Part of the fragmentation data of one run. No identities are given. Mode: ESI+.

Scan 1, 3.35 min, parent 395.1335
202.0777 <1000>
203.0845 <180>
227.1068 <92>
231.1013 <85>
241.1224 <90>
243.1010 <123>
257.1172 <93>
259.0960 <85>
271.0967 <109>
285.0759 <87>
285.1116 <156>
303.1233 <119>
313.1060 <186>
313.1440 <87>
317.1024 <109>
331.1167 <368>
349.1302 <169>
359.1136 <265>
363.1194 <136>
377.0885 <115>
377.1281 <402>
377.1670 <151>

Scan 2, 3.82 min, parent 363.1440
202.0777 <1000>
203.0839 <154>
227.1070 <113>
229.0858 <98>
229.1224 <97>
239.1066 <107>
243.1014 <157>
253.1222 <89>
257.1169 <146>
271.0963 <135>
271.1331 <113>
281.1172 <104>
289.1075 <96>
299.0903 <152>
299.1270 <209>
303.0872 <89>
317.0998 <175>
317.1360 <245>
327.1202 <134>
345.0981 <183>
345.1364 <278>
363.1482 <832>

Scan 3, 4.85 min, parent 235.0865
97.0647 <33>
147.1168 <50>
162.0905 <36>
176.0701 <60>
176.0788 <34>
176.1065 <71>
176.1150 <55>
190.0851 <69>
190.0948 <44>
190.1220 <86>
192.1004 <37>
194.1166 <37>
202.0777 <1000>
203.0851 <233>
204.0648 <36>
204.1011 <86>
205.7939 <32>
208.0948 <74>
208.1323 <62>
218.0795 <68>
218.1160 <153>
218.1534 <57>

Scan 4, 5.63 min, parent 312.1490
54.9976 <27>
69.0698 <34>
86.0964 <47>
95.0489 <33>
100.1119 <49>
130.0589 <27>
135.1172 <25>
153.1155 <29>
164.0474 <71>
202.0777 <1000>
203.0843 <163>
212.0651 <25>
217.1210 <26>
220.1098 <207>
234.1122 <57>
240.1957 <49>
276.1726 <329>
277.1428 <55>
280.1180 <72>
294.1709 <40>
295.1530 <47>
312.1488 <769>

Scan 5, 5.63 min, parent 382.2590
107.0854 <21>
147.0808 <24>
202.0777 <611>
203.0847 <101>
215.1279 <140>
247.1334 <20>
273.1479 <32>
290.2112 <135>
308.2220 <25>
319.1175 <24>
319.1537 <61>
322.1302 <23>
329.1389 <30>
336.1494 <39>
347.1129 <20>
347.1488 <92>
350.1585 <23>
359.0253 <31>
364.1472 <35>
364.1797 <61>
365.1598 <78>
382.2586 <1000>

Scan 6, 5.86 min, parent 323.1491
111.0802 <62>
133.1009 <55>
199.1113 <60>
202.0777 <551>
203.0829 <121>
203.1059 <81>
217.1222 <101>
231.1385 <90>
235.1312 <55>
241.1212 <57>
245.1172 <86>
249.1115 <60>
259.1328 <134>
259.1688 <71>
263.1271 <149>
277.1427 <161>
287.1270 <108>
287.1638 <72>
300.0663 <89>
305.1378 <230>
305.1732 <116>
323.1464 <1000>

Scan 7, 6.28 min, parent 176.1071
47.9108 <60>
74.9594 <42>
79.9789 <38>
89.1078 <33>
95.9939 <37>
119.0851 <36>
120.0811 <42>
120.0888 <43>
133.1020 <34>
134.1050 <35>
140.1070 <50>
148.0835 <60>
148.1203 <40>
176.1070 <1000>

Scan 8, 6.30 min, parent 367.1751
95.0855 <115>
109.1011 <92>
123.0805 <124>
149.0960 <92>
177.0910 <91>
202.0777 <1000>
203.0837 <199>
203.1069 <87>
215.1070 <128>
229.1221 <120>
261.1481 <105>
271.1328 <123>
285.1487 <93>
289.1429 <142>
303.1581 <167>
307.1530 <95>
321.1669 <201>
331.1541 <120>
331.1902 <138>
349.1637 <312>
349.2197 <116>
367.1723 <612>

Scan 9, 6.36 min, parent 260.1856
76.0368 <21>
109.1012 <22>
119.0856 <23>
165.1259 <21>
202.0777 <1000>
203.0847 <189>
214.1225 <38>

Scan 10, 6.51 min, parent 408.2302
81.0700 <11>
93.0700 <16>
95.0855 <11>
97.0646 <14>
101.0597 <10>
123.0804 <12>
133.1012 <9>
154.0868 <11>
157.1013 <13>
202.0777 <277>
203.0843 <54>
344.1573 <12>
344.1920 <11>
345.1702 <11>
372.2536 <17>
373.1656 <17>
378.2175 <11>
390.1631 <11>
390.1947 <22>
390.2235 <14>
391.1751 <17>
408.2305 <1000>

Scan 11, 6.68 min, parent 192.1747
132.0889 <8>
133.0648 <6>
136.0757 <9>
146.1046 <15>
150.0992 <7>
164.1069 <13>
174.0915 <8>
174.1358 <8>
192.1747 <1000>

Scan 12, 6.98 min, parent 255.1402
91.0324 <21>
198.0809 <595>
199.0846 <1000>
202.0777 <29>

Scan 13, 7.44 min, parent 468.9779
71.8851 <26>
106.8885 <21>
109.0651 <25>
121.1013 <31>
123.0801 <21>
133.1010 <27>
135.0807 <21>
139.0753 <23>
161.0970 <23>
167.0706 <23>
169.0134 <63>
174.0676 <137>
175.0752 <29>
202.0777 <717>
203.0819 <106>
251.0911 <21>
276.9225 <21>
423.2188 <24>
423.2549 <21>
451.2096 <54>
451.2496 <41>
468.9780 <1000>

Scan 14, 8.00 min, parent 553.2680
68.9231 <39>
69.0698 <40>
71.0491 <43>
95.0855 <54>
97.1012 <46>
107.0852 <36>
109.0289 <42>
109.1012 <40>
112.9836 <35>
123.1169 <40>
147.1165 <39>
151.0766 <38>
153.0097 <36>
160.0537 <30>
187.1646 <33>
202.0777 <1000>
203.0831 <156>
217.1953 <36>
235.2053 <52>
253.2175 <39>
271.2265 <201>
327.2528 <43>

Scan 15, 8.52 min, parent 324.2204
79.8769 <23>
83.0856 <37>
95.0857 <32>
96.0029 <22>
109.1012 <49>
124.0063 <150>
138.0991 <23>
179.1064 <40>
181.1406 <28>
202.0777 <1000>
203.0834 <155>
294.2426 <24>
301.1097 <55>
306.2097 <269>
307.1911 <28>
324.2206 <144>

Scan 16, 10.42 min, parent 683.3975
75.9333 <47>
123.0801 <21>
145.9064 <17>
170.1360 <17>
201.2023 <18>
202.0777 <568>
203.0824 <110>
410.9819 <15>
429.1734 <42>
495.2914 <105>
509.8305 <20>
520.6014 <16>
533.2899 <14>
647.3793 <16>
683.3970 <1000>

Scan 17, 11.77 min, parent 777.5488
202.0777 <436>
203.0807 <66>
396.1741 <12>
497.3084 <122>
521.3077 <48>
551.3553 <18>
777.5494 <1000>

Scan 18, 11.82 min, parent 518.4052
61.9740 <27>
95.0852 <33>
109.1013 <41>
123.0809 <40>
151.1482 <48>
153.2003 <28>
202.0777 <1000>
203.0819 <150>
314.2760 <44>
325.2007 <35>
343.1938 <28>
348.1188 <28>
383.3829 <29>
383.8459 <33>
407.0407 <29>
474.8656 <34>
484.3706 <38>

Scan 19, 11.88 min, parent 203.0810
47.9973 <78>
68.0204 <75>
95.0856 <82>
105.0699 <94>
119.0859 <132>
133.1011 <161>
142.1300 <73>
145.1011 <155>
147.1165 <100>
157.1015 <120>
159.1167 <123>
161.0961 <196>
161.1331 <133>
175.1120 <249>
185.1328 <179>
203.0808 <1000>

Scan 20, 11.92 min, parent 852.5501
153.1274 <36>
169.1223 <43>
169.1587 <36>
202.0777 <1000>
202.2596 <34>
203.0823 <144>
313.2737 <214>
353.2687 <152>
591.4983 <498>

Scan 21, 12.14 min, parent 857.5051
202.0777 <138>
203.0824 <23>
313.2734 <31>
319.2245 <242>
375.2503 <40>
393.2612 <105>
579.2799 <22>
619.2772 <41>
631.4909 <1000>
857.5049 <322>

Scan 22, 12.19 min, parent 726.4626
116.8615 <20>
153.1272 <21>
202.0777 <577>
203.0810 <101>
682.1171 <20>
685.3586 <31>
685.4355 <1000>
685.5115 <30>
726.4525 <42>

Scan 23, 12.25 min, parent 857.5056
202.0777 <332>
203.0813 <52>
319.2245 <194>
353.2657 <21>
375.2509 <38>
393.2615 <106>
619.2768 <31>
631.4908 <1000>
631.5582 <22>
857.5035 <398>

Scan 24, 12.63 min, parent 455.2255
112.9783 <30>
121.0626 <32>
123.0418 <83>
137.0574 <43>
156.8398 <28>
181.0836 <52>
195.0994 <33>
197.0785 <31>
202.0777 <1000>
203.0812 <174>
209.0784 <112>
228.2332 <37>
250.8889 <30>
267.1207 <53>
295.1502 <38>
309.1665 <34>
323.1487 <32>
325.1610 <51>
381.1907 <51>
455.2248 <409>

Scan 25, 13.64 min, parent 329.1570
113.0596 <35>
123.0417 <69>
123.0806 <34>
137.0574 <115>
137.0961 <39>
138.0654 <50>
181.0832 <39>
183.0629 <135>
197.0787 <79>
202.0777 <1000>
203.0822 <108>
255.1200 <211>
329.1564 <724>

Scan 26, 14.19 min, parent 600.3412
71.0495 <31>
97.1013 <31>
109.1008 <34>
121.1012 <34>
148.8899 <31>
191.0004 <33>
202.0777 <1000>
203.0815 <166>
234.1147 <30>
247.2426 <35>
265.2530 <120>
277.1668 <29>
339.2900 <96>
357.2988 <61>
372.3738 <29>
502.2464 <35>
517.6697 <28>
568.4180 <28>

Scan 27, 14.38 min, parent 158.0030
78.9970 <36>
97.0076 <108>
106.9919 <344>
125.0025 <1000>
130.0079 <76>
148.0186 <187>
158.0029 <119>

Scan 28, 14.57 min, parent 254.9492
57.9587 <33>
109.0653 <35>
121.9663 <128>
123.0805 <37>
123.9643 <138>
128.8648 <101>
144.9821 <51>
177.1267 <34>
182.1628 <31>
187.9018 <144>
195.1379 <64>
202.0777 <1000>
203.0850 <230>
208.8750 <41>
213.9229 <77>
231.8911 <258>
254.9496 <33>

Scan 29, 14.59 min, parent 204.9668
65.9238 <33>
91.0107 <36>
113.9638 <81>
114.9714 <340>
131.9743 <35>
132.9822 <136>
145.1020 <29>
159.1174 <42>
163.1123 <51>
176.9718 <322>
177.0920 <47>
194.9827 <170>
202.0777 <1000>
203.0829 <183>

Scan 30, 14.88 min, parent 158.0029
97.0076 <121>
106.9919 <178>
114.9714 <22>
125.0025 <1000>
130.0079 <21>
148.0186 <64>
158.0028 <91>

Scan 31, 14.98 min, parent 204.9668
78.9165 <35>
114.9715 <109>
132.9820 <66>
138.1383 <37>
145.1014 <46>
163.1120 <78>
176.9720 <95>
181.9517 <34>
187.1116 <42>
194.9827 <57>
202.0777 <1000>
203.0848 <241>

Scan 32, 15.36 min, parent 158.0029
97.0075 <121>
106.9919 <194>
125.0025 <1000>
148.0184 <42>
158.0028 <89>

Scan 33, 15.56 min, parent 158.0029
97.0075 <127>
106.9919 <176>
125.0025 <1000>
148.0186 <36>
158.0029 <85>

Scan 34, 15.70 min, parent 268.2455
64.0013 <24>
73.0467 <35>
75.0262 <34>
91.0574 <80>
93.0366 <43>
105.0731 <42>
109.1285 <26>
182.0249 <25>
202.0777 <1000>
203.0849 <172>
221.9046 <41>
225.0186 <26>
245.2297 <115>

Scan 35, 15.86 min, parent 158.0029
97.0076 <102>
106.9919 <176>
125.0025 <1000>
148.0186 <37>
158.0029 <79>

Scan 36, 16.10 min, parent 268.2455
61.0106 <33>
73.0469 <35>
77.0418 <41>
91.0577 <66>
93.0367 <61>
136.0619 <54>
152.9105 <29>
160.9370 <28>
202.0777 <1000>
203.0836 <229>
210.8176 <30>
245.2296 <116>
268.2451 <37>

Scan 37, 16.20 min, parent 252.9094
75.0809 <35>
76.9725 <41>
95.9156 <37>
107.0860 <30>
114.1537 <37>
121.9660 <164>
123.0805 <31>
126.8666 <44>
144.9821 <46>
162.9844 <30>
174.8043 <35>
175.1108 <38>
185.9037 <183>
193.1229 <50>
202.0777 <1000>
203.0847 <162>
229.8936 <218>
235.1320 <45>

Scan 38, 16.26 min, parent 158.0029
97.0076 <117>
106.9919 <169>
125.0025 <1000>
148.0186 <33>
158.0029 <90>

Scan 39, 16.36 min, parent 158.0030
97.0076 <120>
106.9919 <181>
125.0025 <1000>
148.0186 <32>
158.0028 <80>

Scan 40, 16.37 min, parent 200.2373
55.9344 <47>
71.9598 <28>
74.0963 <62>
75.0999 <64>
96.9609 <77>
107.9504 <30>
114.9714 <1000>
117.9350 <37>
128.9507 <35>
134.1041 <29>
135.9453 <170>
146.9614 <48>
148.9769 <64>
153.9561 <148>
155.0030 <57>
158.9613 <394>
176.9596 <78>
176.9718 <261>
176.9807 <58>
200.2372 <961>

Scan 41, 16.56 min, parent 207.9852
174.9850 <78>
184.9693 <715>
202.0777 <1000>
202.9801 <34>
203.0860 <166>
207.9853 <101>

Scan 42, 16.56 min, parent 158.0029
78.9969 <32>
97.0076 <103>
106.9919 <305>
125.0025 <1000>
148.0186 <28>
158.0029 <117>

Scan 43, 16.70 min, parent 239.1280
67.9124 <27>
102.0808 <24>
109.0644 <28>
109.1013 <40>
117.0794 <30>
123.0806 <53>
153.0775 <26>
161.1332 <27>
163.0753 <36>
181.0857 <32>
202.0777 <1000>
203.0846 <192>
215.9193 <40>
239.1270 <167>

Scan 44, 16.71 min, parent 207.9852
51.0212 <32>
102.9137 <30>
119.0465 <31>
156.9748 <35>
169.0579 <33>
174.9853 <45>
177.8482 <31>
184.9693 <792>
202.0777 <1000>
203.0836 <182>
207.9853 <96>

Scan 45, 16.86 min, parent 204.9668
87.9283 <27>
99.8801 <25>
145.1013 <40>
155.8400 <23>
159.1166 <49>
163.1116 <36>
187.1119 <40>
202.0777 <1000>
203.0840 <207>

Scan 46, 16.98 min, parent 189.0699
47.0403 <332>
47.9149 <321>
62.0759 <286>
80.9851 <280>
152.9121 <304>
189.0702 <1000>

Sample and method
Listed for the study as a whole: Synechococcus, environmental samples
Instrument: Orbitrap Exploris 480
Method: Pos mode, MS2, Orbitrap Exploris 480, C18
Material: DOM extract with high algal extract (45 ug)
Dataset: DOM Interlab Ring Trial LCMS - Lab 26
Keywords: LCMS, DOM, Algal, Interlab
